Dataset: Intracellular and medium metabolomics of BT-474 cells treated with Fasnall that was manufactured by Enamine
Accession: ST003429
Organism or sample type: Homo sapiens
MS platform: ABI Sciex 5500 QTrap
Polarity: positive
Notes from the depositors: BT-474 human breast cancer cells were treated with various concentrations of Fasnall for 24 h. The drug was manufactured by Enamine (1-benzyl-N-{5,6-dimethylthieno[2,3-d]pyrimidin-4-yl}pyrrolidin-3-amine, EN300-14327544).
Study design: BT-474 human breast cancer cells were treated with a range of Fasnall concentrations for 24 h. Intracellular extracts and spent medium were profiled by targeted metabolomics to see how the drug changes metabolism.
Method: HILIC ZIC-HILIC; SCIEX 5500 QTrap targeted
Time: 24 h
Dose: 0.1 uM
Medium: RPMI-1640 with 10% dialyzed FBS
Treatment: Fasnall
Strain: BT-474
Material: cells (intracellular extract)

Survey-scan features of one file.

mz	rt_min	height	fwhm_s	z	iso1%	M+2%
69.070	4.42	5.0e6	13	-	-	-
86.096	4.45	4.9e6	27	-	-	-
456.800	4.52	3.2e2	7	-	-	-
122.027	5.97	1.2e5	19	-	-	-
90.055	6.36	8.2e6	16	-	-	-
76.039	6.92	2.2e6	10	-	-	-
60.080	9.86	8.2e5	23	-	-	-
